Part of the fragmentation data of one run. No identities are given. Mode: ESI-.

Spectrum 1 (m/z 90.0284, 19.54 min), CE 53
90.028 999
79.635 40
74.720 45
57.171 41

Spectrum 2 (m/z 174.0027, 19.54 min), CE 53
152.195 80
105.933 67
71.893 62
64.892 56
61.988 999

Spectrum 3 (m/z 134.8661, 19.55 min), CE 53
134.867 999
109.122 195
66.417 144
61.785 135
51.806 135

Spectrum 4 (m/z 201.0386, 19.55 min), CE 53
181.668 161
168.707 162
166.588 163
112.020 144
105.541 139
93.837 144
89.025 999
53.437 111

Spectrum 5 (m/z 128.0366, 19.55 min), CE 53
128.037 999
66.304 646
53.437 588

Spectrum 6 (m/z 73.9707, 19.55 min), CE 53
72.024 999
57.902 939
55.760 969

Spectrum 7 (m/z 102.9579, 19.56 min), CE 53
91.973 352
73.030 652
59.014 999
57.034 414

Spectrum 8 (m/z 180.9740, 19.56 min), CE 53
160.793 999
138.923 983

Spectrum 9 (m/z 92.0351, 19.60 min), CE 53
92.035 999
80.443 59
70.429 59
69.095 57
62.350 59
60.214 70
56.973 56

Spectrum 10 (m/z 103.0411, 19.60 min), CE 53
103.041 976
73.030 659
59.014 999
57.035 456

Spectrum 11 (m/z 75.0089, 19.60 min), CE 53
75.009 999
69.526 74
57.141 74
51.295 92
50.747 63

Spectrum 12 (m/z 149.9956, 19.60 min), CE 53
143.386 857
131.440 780
93.995 861
91.977 835
91.972 999
73.134 722
71.236 729
59.575 739
50.851 612

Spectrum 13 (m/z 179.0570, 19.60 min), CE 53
65.090 999
65.023 941
56.926 972
50.031 843

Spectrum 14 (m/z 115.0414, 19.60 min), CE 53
91.372 999
68.441 911

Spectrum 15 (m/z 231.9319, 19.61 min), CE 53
209.180 706
187.426 761
181.137 865
147.242 856
128.564 778
124.426 756
109.431 814
103.558 793
96.482 999
77.152 822
73.784 715
66.997 697
59.785 800
59.591 850

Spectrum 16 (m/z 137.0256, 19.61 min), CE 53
133.077 130
93.036 999
65.040 126

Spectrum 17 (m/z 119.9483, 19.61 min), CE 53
84.699 161
77.762 190
71.203 150
67.974 183
61.988 999
50.983 160

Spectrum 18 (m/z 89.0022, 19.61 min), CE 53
87.009 688
71.014 999

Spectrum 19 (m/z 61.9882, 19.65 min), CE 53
61.988 999

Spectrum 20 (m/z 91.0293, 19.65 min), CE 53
91.030 999
84.655 305
68.464 323
66.165 295
63.592 266

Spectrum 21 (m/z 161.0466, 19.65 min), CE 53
99.367 679
94.273 722
91.974 813
86.248 685
83.577 606
73.030 999
66.545 727

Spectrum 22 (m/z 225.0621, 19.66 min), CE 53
222.933 986
147.188 999
91.048 934
52.986 965

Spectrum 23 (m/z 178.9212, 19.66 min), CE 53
122.618 913
82.132 733
71.472 999
68.274 727
65.582 723
61.289 680

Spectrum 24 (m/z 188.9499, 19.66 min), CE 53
146.167 714
144.960 999
143.197 727
142.376 683
98.846 739
58.364 637
57.540 596

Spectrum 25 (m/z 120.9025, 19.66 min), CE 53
86.173 918
75.176 890
72.274 955
66.652 897
61.032 999

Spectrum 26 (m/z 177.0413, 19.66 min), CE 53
173.054 999
103.347 803
99.333 848
71.767 732
71.355 813
64.113 699
59.804 647

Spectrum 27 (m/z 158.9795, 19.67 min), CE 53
141.124 946
105.603 894
89.561 888
72.596 999
56.722 719
55.887 694

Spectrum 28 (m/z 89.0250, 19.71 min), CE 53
89.025 999
87.009 23
71.014 33

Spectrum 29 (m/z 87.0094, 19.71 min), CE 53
87.010 999
70.758 192
51.529 209

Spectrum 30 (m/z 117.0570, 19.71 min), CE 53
99.927 999
89.463 470
74.351 430
71.431 466

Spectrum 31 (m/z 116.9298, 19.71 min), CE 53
116.929 750
99.927 999
73.030 555
71.050 372
59.014 517

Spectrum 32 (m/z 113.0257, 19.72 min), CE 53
109.992 133
87.075 131
83.939 127
68.996 999

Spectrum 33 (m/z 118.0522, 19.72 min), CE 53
89.968 863
60.496 806
53.174 999
50.114 820

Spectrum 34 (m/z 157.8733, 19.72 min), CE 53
147.597 210
134.180 226
107.711 233
88.557 221
65.422 195
57.976 999
57.345 192
53.178 204
51.712 192

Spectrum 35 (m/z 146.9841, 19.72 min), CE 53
102.950 89
89.025 93
86.884 48
61.988 999
51.069 41

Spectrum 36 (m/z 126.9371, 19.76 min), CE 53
93.750 355
84.718 319
82.947 999
58.353 307

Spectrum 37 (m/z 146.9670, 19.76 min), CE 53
119.862 44
118.968 72
104.079 41
102.950 47
61.988 999

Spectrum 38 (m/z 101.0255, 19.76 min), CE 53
101.025 999
97.950 624
91.976 869
73.029 670

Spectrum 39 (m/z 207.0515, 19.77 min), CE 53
157.903 999
80.445 868
57.603 984
50.347 778

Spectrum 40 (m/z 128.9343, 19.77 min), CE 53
84.944 999
66.172 417
63.687 410
58.648 435
57.170 462

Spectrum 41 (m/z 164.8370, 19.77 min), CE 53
164.838 999
136.419 797
126.109 749
113.887 933
83.661 960
66.179 783
51.210 722

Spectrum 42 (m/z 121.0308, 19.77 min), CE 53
121.031 999
102.320 175
89.509 158
76.980 172
55.665 151

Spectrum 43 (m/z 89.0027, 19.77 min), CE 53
87.009 737
71.014 999

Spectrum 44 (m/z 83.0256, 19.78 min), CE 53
83.026 999
79.993 340
66.759 312
64.468 279
63.833 317
53.614 292
53.405 328
51.495 317

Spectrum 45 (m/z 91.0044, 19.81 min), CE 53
76.725 971
54.420 999

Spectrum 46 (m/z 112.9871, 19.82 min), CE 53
107.310 114
68.996 999
59.956 85
57.360 82

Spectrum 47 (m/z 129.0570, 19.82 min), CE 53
104.636 312
97.107 364
85.949 324
84.944 999
51.852 284
50.217 290

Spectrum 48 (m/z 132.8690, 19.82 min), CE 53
132.869 999
96.967 100
79.049 110
75.109 106
68.981 96
67.017 107

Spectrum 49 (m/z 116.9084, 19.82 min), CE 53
99.927 999
73.030 490

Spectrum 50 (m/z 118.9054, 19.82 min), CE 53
91.978 999
86.095 882
84.026 991
62.903 814

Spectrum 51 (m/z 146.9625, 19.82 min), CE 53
123.670 60
92.207 55
89.025 76
75.352 49
72.000 41
61.988 999
50.877 34

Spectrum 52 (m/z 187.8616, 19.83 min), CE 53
110.439 999
88.822 900
82.775 786
80.079 747
78.691 797

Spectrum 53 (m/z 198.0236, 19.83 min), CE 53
179.133 999
105.874 864
91.972 851
68.221 891

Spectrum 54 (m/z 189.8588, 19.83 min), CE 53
143.866 999
91.976 765
88.034 750
73.011 661

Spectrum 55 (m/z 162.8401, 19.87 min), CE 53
162.841 999
71.811 218
63.690 169
54.894 184

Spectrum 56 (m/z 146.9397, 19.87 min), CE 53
118.968 66
91.057 47
90.972 82
89.025 73
87.926 69
61.988 999
59.025 48
58.959 42

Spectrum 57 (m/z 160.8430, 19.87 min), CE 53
160.844 999
107.589 272
95.470 247
82.395 251
73.030 390
63.733 253
52.339 205

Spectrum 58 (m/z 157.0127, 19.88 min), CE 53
138.214 193
98.191 171
89.025 999
64.315 162
58.354 159
50.430 137

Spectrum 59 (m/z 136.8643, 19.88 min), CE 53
136.864 683
102.363 192
99.750 158
95.454 163
93.035 999
76.404 183
59.020 134
56.828 153
56.207 130

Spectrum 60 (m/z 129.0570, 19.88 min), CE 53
85.067 999
65.461 516
64.666 442
62.537 482
60.110 447
59.088 540
57.876 476

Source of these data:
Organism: Rattus norvegicus
Mass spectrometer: Thermo Q Exactive Orbitrap
Material: serum
Time: 3 weeks treatment
Treatment: fluoxetine
Dose: 15 mg/kg/day
Health: control (group housed)
This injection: group: Control
Title: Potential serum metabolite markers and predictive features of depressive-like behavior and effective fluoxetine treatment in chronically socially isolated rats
